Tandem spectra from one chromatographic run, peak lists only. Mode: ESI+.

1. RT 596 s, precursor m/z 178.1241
+++, >33%: m/z 178.126
++, 8-33%: m/z 83.084, 119.052, 136.079, 137.074
+, <8%: m/z 91.055, 118.088, 132.087

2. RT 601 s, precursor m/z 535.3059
+++, >33%: m/z 535.304
++, 8-33%: m/z 533.384
+, <8%: m/z 99.081, 132.102, 171.140, 257.091, 339.216, 478.334, 491.320, 499.386, 517.386, 532.240, 532.377, 533.443

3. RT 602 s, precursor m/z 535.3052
+++, >33%: m/z 535.304
++, 8-33%: m/z 533.383
+, <8%: m/z 119.085, 132.103, 161.137, 233.089, 239.135, 263.237, 337.209, 385.211, 516.412, 532.304, 532.371, 533.281

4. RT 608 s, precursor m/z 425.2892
+++, >33%: m/z 425.290
++, 8-33%: m/z 165.094
+, <8%: m/z 109.105, 137.099, 149.098, 163.116, 166.097, 189.093, 203.111, 205.121, 217.160, 345.277, 376.777, 423.296

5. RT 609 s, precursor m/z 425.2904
+++, >33%: m/z 425.289
++, 8-33%: m/z 165.092
+, <8%: m/z 81.071, 109.101, 123.120, 135.082, 175.114, 191.106, 203.110, 205.124, 245.219, 289.222, 331.273, 387.355

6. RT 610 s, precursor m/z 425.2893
+++, >33%: m/z 425.290
++, 8-33%: m/z 165.093
+, <8%: m/z 81.071, 115.054, 139.078, 139.151, 166.102, 180.093, 191.110, 203.106, 205.122, 243.221, 371.297, 423.252

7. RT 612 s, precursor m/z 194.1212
+++, >33%: m/z 135.045, 194.118
++, 8-33%: m/z 97.099, 121.068, 152.105, 182.114
+, <8%: m/z 121.099, 165.099

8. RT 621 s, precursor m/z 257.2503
+++, >33%: m/z 257.252
++, 8-33%: m/z 85.106, 89.061, 97.100
+, <8%: m/z 81.068, 103.077, 131.110, 133.091, 135.120, 145.122, 149.095, 163.151, 173.109, 210.193

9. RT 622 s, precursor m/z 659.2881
+++, >33%: m/z 311.297
++, 8-33%: m/z 247.245, 265.255, 312.300, 659.287
+, <8%: m/z 121.101, 135.117, 149.134, 205.196, 266.257, 313.304, 329.307, 657.472

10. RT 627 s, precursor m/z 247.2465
+++, >33%: m/z 124.090, 205.117
++, 8-33%: m/z 81.067, 135.119, 147.117, 148.083, 159.103, 179.117, 182.056, 196.919, 203.142, 206.138, 207.127, 211.144

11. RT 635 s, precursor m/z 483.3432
+++, >33%: m/z 483.345
++, 8-33%: m/z 480.517, 481.376
+, <8%: m/z 81.074, 97.103, 121.106, 123.046, 227.105, 232.219, 391.319, 393.297, 463.354, 481.337, 481.525

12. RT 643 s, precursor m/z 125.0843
+++, >33%: m/z 83.061, 84.960

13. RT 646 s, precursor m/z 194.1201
+++, >33%: m/z 135.047, 194.120
++, 8-33%: m/z 111.067, 172.981
+, <8%: m/z 89.063, 120.077, 133.085, 177.078, 177.127

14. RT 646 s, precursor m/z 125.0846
+++, >33%: m/z 84.958, 121.959

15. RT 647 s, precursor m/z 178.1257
+++, >33%: m/z 178.126
++, 8-33%: m/z 119.052
+, <8%: m/z 94.065, 121.074, 172.975

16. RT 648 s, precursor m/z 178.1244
+++, >33%: m/z 178.125
+, <8%: m/z 91.054

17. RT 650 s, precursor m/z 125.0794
+++, >33%: m/z 125.078
++, 8-33%: m/z 120.982

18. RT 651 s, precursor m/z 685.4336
+++, >33%: m/z 685.440
++, 8-33%: m/z 135.121, 683.509
+, <8%: m/z 233.118, 286.145, 558.458, 571.486, 587.362, 618.039, 682.477, 682.503, 683.440, 683.575, 683.638

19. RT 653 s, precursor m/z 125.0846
+++, >33%: m/z 84.055, 115.964

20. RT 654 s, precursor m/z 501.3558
+++, >33%: m/z 501.356
++, 8-33%: m/z 126.021, 133.102, 197.076, 302.191, 482.333, 487.342, 498.364, 499.261, 499.374
+, <8%: m/z 122.104, 235.170, 241.182, 342.200

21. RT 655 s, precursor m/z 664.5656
+++, >33%: m/z 664.568
++, 8-33%: m/z 524.503, 600.569, 661.498, 662.506
+, <8%: m/z 135.118, 184.079, 299.262, 495.265, 525.503, 551.334, 615.687, 661.422, 662.460

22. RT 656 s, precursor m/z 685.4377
+++, >33%: m/z 685.436
++, 8-33%: m/z 683.546
+, <8%: m/z 119.084, 128.040, 277.222, 300.299, 403.228, 548.414, 665.468, 682.467, 682.679, 683.439, 683.502, 683.588

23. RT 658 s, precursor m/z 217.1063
+++, >33%: m/z 217.108
++, 8-33%: m/z 129.046, 130.917, 200.122
+, <8%: m/z 87.956, 183.078

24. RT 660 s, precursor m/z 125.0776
+++, >33%: m/z 125.077
++, 8-33%: m/z 80.049, 84.040, 115.962, 117.959

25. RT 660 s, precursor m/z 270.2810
+++, >33%: m/z 270.284
++, 8-33%: m/z 85.079, 95.089, 149.091, 162.098, 167.060, 203.100
+, <8%: m/z 111.114, 149.946, 151.078, 154.069, 187.150, 226.108

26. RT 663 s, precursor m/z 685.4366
+++, >33%: m/z 685.436
++, 8-33%: m/z 342.273, 683.490
+, <8%: m/z 77.056, 81.071, 279.226, 300.295, 319.270, 364.260, 556.385, 665.462, 682.523, 682.631, 683.669

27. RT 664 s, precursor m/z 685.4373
+++, >33%: m/z 685.437
++, 8-33%: m/z 132.103, 683.494
+, <8%: m/z 175.137, 184.074, 199.168, 263.104, 300.302, 331.232, 338.261, 344.325, 638.200, 682.490, 683.379

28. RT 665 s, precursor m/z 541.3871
+++, >33%: m/z 541.385
++, 8-33%: m/z 539.365
+, <8%: m/z 136.123, 157.102, 163.077, 165.089, 284.294, 300.303, 521.422, 523.363, 525.394, 538.583, 539.018, 539.424

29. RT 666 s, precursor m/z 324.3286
+++, >33%: m/z 324.326
++, 8-33%: m/z 95.085, 99.984, 135.117, 163.153, 167.149, 197.115, 241.147, 259.206, 277.221, 282.279, 286.313, 307.291, 322.282

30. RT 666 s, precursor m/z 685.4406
+++, >33%: m/z 685.437
++, 8-33%: m/z 683.515
+, <8%: m/z 135.119, 140.070, 148.004, 233.181, 313.273, 355.283, 373.260, 525.362, 554.389, 663.353, 682.597, 683.478

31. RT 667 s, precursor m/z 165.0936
+++, >33%: m/z 165.094
++, 8-33%: m/z 120.080, 124.086
+, <8%: m/z 83.062, 84.045, 123.071, 125.991, 137.108, 143.996, 149.075

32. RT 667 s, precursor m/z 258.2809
+++, >33%: m/z 258.282
++, 8-33%: m/z 83.086, 200.081, 216.148, 229.135
+, <8%: m/z 233.898

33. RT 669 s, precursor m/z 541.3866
+++, >33%: m/z 541.383
++, 8-33%: m/z 539.374
+, <8%: m/z 165.097, 191.112, 231.144, 282.297, 317.214, 318.218, 503.353, 503.407, 521.422, 538.390, 538.446, 538.571

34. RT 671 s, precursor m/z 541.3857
+++, >33%: m/z 541.390
++, 8-33%: m/z 538.578
+, <8%: m/z 159.077, 219.056, 282.282, 300.297, 411.326, 423.312, 525.392, 525.468, 526.524, 538.396, 539.348, 539.378

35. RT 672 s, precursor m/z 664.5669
+++, >33%: m/z 664.568
++, 8-33%: m/z 279.235, 299.256, 495.269, 600.574, 601.577, 647.441, 661.500, 661.981, 662.413, 662.468, 662.518
+, <8%: m/z 172.079, 254.206

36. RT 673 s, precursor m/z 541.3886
+++, >33%: m/z 541.387
++, 8-33%: m/z 539.381
+, <8%: m/z 87.057, 124.015, 161.135, 163.072, 219.100, 234.195, 262.155, 267.129, 319.225, 503.408, 521.427, 539.478

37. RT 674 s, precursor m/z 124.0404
+++, >33%: m/z 124.040, 124.088
++, 8-33%: m/z 123.096
+, <8%: m/z 124.017, 124.158

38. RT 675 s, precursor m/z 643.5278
+++, >33%: m/z 641.474, 643.530
++, 8-33%: m/z 641.545
+, <8%: m/z 134.030, 279.227, 338.178, 339.292, 628.483, 640.446, 640.548, 640.626, 641.005, 641.391, 641.637

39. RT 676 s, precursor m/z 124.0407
+++, >33%: m/z 124.041
+, <8%: m/z 96.046

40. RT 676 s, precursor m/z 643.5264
+++, >33%: m/z 641.473, 643.526
++, 8-33%: m/z 641.551
+, <8%: m/z 163.152, 166.091, 279.236, 441.346, 622.616, 625.466, 640.464, 640.533, 640.641, 641.409, 641.617

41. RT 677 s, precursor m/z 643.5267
+++, >33%: m/z 641.475, 643.527
++, 8-33%: m/z 641.548
+, <8%: m/z 124.042, 135.116, 184.076, 254.153, 274.226, 339.295, 605.517, 622.611, 640.462, 640.509, 640.629

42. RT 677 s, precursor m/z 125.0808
+++, >33%: m/z 84.054, 93.997

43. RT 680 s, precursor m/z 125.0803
+++, >33%: m/z 125.080
++, 8-33%: m/z 84.044, 96.042, 115.966
+, <8%: m/z 122.024

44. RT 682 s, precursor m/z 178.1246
+++, >33%: m/z 178.126
++, 8-33%: m/z 101.001

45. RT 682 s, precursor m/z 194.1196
+++, >33%: m/z 194.120
++, 8-33%: m/z 135.045
+, <8%: m/z 110.063, 136.049, 152.974, 169.004

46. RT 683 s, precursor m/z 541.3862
+++, >33%: m/z 541.389
++, 8-33%: m/z 538.328, 539.324
+, <8%: m/z 107.083, 109.027, 152.046, 197.082, 282.287, 391.354, 486.315, 503.411, 525.511, 538.602, 539.396

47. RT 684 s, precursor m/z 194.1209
+++, >33%: m/z 194.119
++, 8-33%: m/z 134.099, 135.040, 148.080, 149.109
+, <8%: m/z 124.081, 133.075

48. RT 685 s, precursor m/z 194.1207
+++, >33%: m/z 194.120
++, 8-33%: m/z 133.032, 135.045, 172.981
+, <8%: m/z 119.084, 120.083, 137.172, 141.991

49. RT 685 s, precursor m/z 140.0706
+++, >33%: m/z 140.068
++, 8-33%: m/z 123.047, 130.024, 133.981

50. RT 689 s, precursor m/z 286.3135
+++, >33%: m/z 286.315
++, 8-33%: m/z 229.089, 245.150, 261.910, 268.122, 269.001, 269.246, 284.293
+, <8%: m/z 245.890, 268.310

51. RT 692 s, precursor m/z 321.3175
+++, >33%: m/z 321.319
++, 8-33%: m/z 83.086, 109.102, 303.304
+, <8%: m/z 81.074, 124.121, 137.116, 139.114, 169.157, 208.206, 231.162, 274.344, 304.319, 305.168

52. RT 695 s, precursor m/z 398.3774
+++, >33%: m/z 338.344, 339.344, 396.352
++, 8-33%: m/z 195.066
+, <8%: m/z 125.102, 144.096, 203.096, 203.905, 269.192, 296.303, 320.328, 321.276, 339.295, 351.217

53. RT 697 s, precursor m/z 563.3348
+++, >33%: m/z 561.495, 563.335
++, 8-33%: m/z 264.268, 560.472, 561.404
+, <8%: m/z 81.072, 123.124, 136.124, 165.098, 196.978, 215.191, 252.273, 543.490, 548.542

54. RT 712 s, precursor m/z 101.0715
+++, >33%: m/z 101.072
++, 8-33%: m/z 100.074, 100.512

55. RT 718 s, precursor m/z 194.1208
+++, >33%: m/z 194.123
++, 8-33%: m/z 135.038, 136.049, 150.054, 154.097
+, <8%: m/z 95.086, 152.082

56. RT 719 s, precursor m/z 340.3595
+++, >33%: m/z 340.362
++, 8-33%: m/z 338.348
+, <8%: m/z 88.077, 95.084, 139.120, 165.130, 184.172, 209.055, 269.204, 301.149, 304.314, 338.112, 338.160, 338.417

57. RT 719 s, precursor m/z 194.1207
+++, >33%: m/z 194.120
++, 8-33%: m/z 121.077, 131.052, 135.050
+, <8%: m/z 125.076, 133.059, 133.087, 176.070, 186.093

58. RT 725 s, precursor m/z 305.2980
+++, >33%: m/z 305.299
++, 8-33%: m/z 109.077, 121.077, 297.369
+, <8%: m/z 110.091, 113.061, 189.008, 212.241, 247.131, 248.125, 289.912, 290.276

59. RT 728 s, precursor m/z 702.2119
+++, >33%: m/z 223.066, 225.044, 285.010, 299.062, 355.073, 359.029, 371.101, 429.089, 445.125, 446.126
++, 8-33%: m/z 226.047, 341.019, 447.122, 699.505

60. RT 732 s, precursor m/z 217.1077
+++, >33%: m/z 217.107
++, 8-33%: m/z 134.936, 146.086, 146.989, 174.106
+, <8%: m/z 86.085, 119.060, 133.075

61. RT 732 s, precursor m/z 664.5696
+++, >33%: m/z 664.566
++, 8-33%: m/z 121.101, 439.212, 661.453, 661.531, 662.752
+, <8%: m/z 551.341, 552.339, 600.571, 608.393, 627.537, 648.641, 649.620, 662.417

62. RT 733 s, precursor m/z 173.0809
+++, >33%: m/z 173.082
++, 8-33%: m/z 130.064

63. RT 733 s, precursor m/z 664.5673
+++, >33%: m/z 664.567
++, 8-33%: m/z 600.572, 648.632, 661.412
+, <8%: m/z 123.120, 271.195, 282.283, 359.028, 459.345, 551.340, 661.564, 662.411, 662.446, 662.604

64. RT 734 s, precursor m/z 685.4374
+++, >33%: m/z 685.440
++, 8-33%: m/z 184.075, 250.257, 359.028, 683.472, 683.520
+, <8%: m/z 223.064, 233.073, 299.261, 312.283, 488.816, 507.428, 617.510, 682.529

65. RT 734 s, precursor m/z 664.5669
+++, >33%: m/z 664.567
++, 8-33%: m/z 600.562, 661.512, 661.548, 662.540
+, <8%: m/z 117.098, 147.122, 312.189, 381.164, 648.620, 662.445, 662.509, 662.717, 662.762

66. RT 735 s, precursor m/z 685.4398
+++, >33%: m/z 685.437
++, 8-33%: m/z 683.488, 683.558
+, <8%: m/z 99.080, 117.091, 157.124, 184.077, 233.173, 331.270, 339.287, 351.230, 617.517, 682.471, 682.530

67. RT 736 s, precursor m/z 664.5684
+++, >33%: m/z 664.570
++, 8-33%: m/z 495.266, 600.570, 601.573, 661.461, 661.532, 662.519, 662.738
+, <8%: m/z 199.148, 299.253, 300.286, 383.140, 608.412, 661.220

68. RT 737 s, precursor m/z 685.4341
+++, >33%: m/z 685.435
++, 8-33%: m/z 115.078, 118.087, 184.074, 547.456, 682.506, 683.428, 683.485, 683.542
+, <8%: m/z 108.090, 185.083, 311.260, 595.510, 681.564

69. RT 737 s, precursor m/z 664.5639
+++, >33%: m/z 664.566
++, 8-33%: m/z 133.109, 165.166, 300.292, 327.082, 347.297, 495.257, 600.571, 661.533, 662.477, 662.535, 662.741
+, <8%: m/z 264.269, 565.348

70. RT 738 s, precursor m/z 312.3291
+++, >33%: m/z 312.331
++, 8-33%: m/z 168.203, 195.175, 229.092, 247.249, 265.254
+, <8%: m/z 83.084, 123.126, 127.114, 174.057, 181.153, 265.233

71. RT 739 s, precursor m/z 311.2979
+++, >33%: m/z 97.069, 109.103, 153.126, 167.178, 197.232, 200.172, 247.244, 255.239, 256.272, 265.265, 266.257, 307.271, 309.133, 311.301

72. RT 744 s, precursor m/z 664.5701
+++, >33%: m/z 664.565
++, 8-33%: m/z 600.572, 662.516
+, <8%: m/z 97.100, 101.075, 163.151, 282.284, 321.282, 347.308, 495.273, 661.465, 661.521, 662.544, 662.758

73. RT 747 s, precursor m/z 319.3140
+++, >33%: m/z 319.316
++, 8-33%: m/z 123.092, 149.107
+, <8%: m/z 95.082, 109.071, 120.082, 151.125, 237.109, 277.115, 300.289, 304.280

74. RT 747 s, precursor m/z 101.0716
+++, >33%: m/z 101.071
++, 8-33%: m/z 100.074
+, <8%: m/z 100.008, 101.107

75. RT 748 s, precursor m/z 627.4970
+++, >33%: m/z 625.483, 627.497
++, 8-33%: m/z 624.473, 625.552
+, <8%: m/z 115.086, 181.131, 247.171, 302.220, 346.250, 347.253, 365.318, 383.327, 609.480, 610.491

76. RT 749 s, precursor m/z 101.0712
+++, >33%: m/z 101.072
++, 8-33%: m/z 100.076
+, <8%: m/z 100.113, 100.514

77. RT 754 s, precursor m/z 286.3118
+++, >33%: m/z 286.311
++, 8-33%: m/z 99.115, 176.880, 238.876, 245.140, 251.914, 257.884, 281.905, 284.297
+, <8%: m/z 123.051, 244.142, 265.893, 279.894

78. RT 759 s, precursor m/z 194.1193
+++, >33%: m/z 194.121
++, 8-33%: m/z 82.065, 135.043, 155.053
+, <8%: m/z 87.043, 149.104

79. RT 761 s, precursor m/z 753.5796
+++, >33%: m/z 184.074, 753.578
++, 8-33%: m/z 163.151, 186.082, 195.065, 209.084, 231.210, 231.798, 362.273, 380.254, 425.264, 454.307, 479.316, 578.533

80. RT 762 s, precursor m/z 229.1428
+++, >33%: m/z 229.142
++, 8-33%: m/z 115.077, 116.971, 123.117, 150.074, 172.083, 211.128
+, <8%: m/z 174.131, 186.988, 212.130

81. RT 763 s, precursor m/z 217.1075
+++, >33%: m/z 217.106
++, 8-33%: m/z 124.093, 153.936, 182.108, 202.139
+, <8%: m/z 152.944

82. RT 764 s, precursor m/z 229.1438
+++, >33%: m/z 229.142
++, 8-33%: m/z 107.058, 147.100, 147.121, 148.092, 149.068, 163.965, 166.165, 168.071, 185.097

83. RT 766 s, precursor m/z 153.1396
+++, >33%: m/z 153.140
+, <8%: m/z 126.067

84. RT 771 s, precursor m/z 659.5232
+++, >33%: m/z 657.507, 659.522
++, 8-33%: m/z 174.060, 523.476, 594.513, 656.543
+, <8%: m/z 101.073, 123.118, 307.278, 421.274, 448.386, 559.418, 594.470, 600.566

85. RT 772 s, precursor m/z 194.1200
+++, >33%: m/z 194.121
++, 8-33%: m/z 120.082, 135.044, 153.110, 175.127

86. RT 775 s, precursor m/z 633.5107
+++, >33%: m/z 630.510, 633.510
++, 8-33%: m/z 280.265, 421.377, 527.487, 630.608, 631.507, 631.598
+, <8%: m/z 235.136, 380.274, 398.333, 533.416, 542.473, 631.416

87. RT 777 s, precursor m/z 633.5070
+++, >33%: m/z 633.506
++, 8-33%: m/z 630.518, 631.514
+, <8%: m/z 119.084, 147.117, 206.146, 235.132, 449.983, 525.457, 527.491, 555.398, 630.611, 631.416, 631.617

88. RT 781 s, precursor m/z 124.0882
+++, >33%: m/z 124.088
+, <8%: m/z 80.047, 84.060, 106.030

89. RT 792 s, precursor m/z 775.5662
+++, >33%: m/z 775.564
++, 8-33%: m/z 184.075, 467.312
+, <8%: m/z 81.032, 99.080, 117.091, 175.134, 339.287, 344.905, 351.230, 365.177, 409.263, 495.330, 583.399

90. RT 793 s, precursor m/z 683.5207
+++, >33%: m/z 683.525
++, 8-33%: m/z 680.526, 681.507, 681.547
+, <8%: m/z 263.158, 273.191, 273.205, 283.197, 310.310, 523.477, 650.588, 667.597, 680.449, 680.465

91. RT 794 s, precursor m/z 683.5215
+++, >33%: m/z 681.508, 683.527
++, 8-33%: m/z 119.086, 649.594
+, <8%: m/z 117.093, 250.260, 262.229, 275.178, 300.152, 346.337, 376.263, 377.271, 485.931, 665.563

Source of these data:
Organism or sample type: Mus musculus
Instrument: maXis
Preparation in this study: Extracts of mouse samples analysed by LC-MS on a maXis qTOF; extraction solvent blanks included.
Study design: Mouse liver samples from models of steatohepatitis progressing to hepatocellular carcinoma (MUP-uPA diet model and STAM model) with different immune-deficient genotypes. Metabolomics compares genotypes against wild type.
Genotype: Cd8a knockout
Model: MUP-uPA
Title: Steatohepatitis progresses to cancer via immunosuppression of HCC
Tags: HCC, NAFLD, NASH
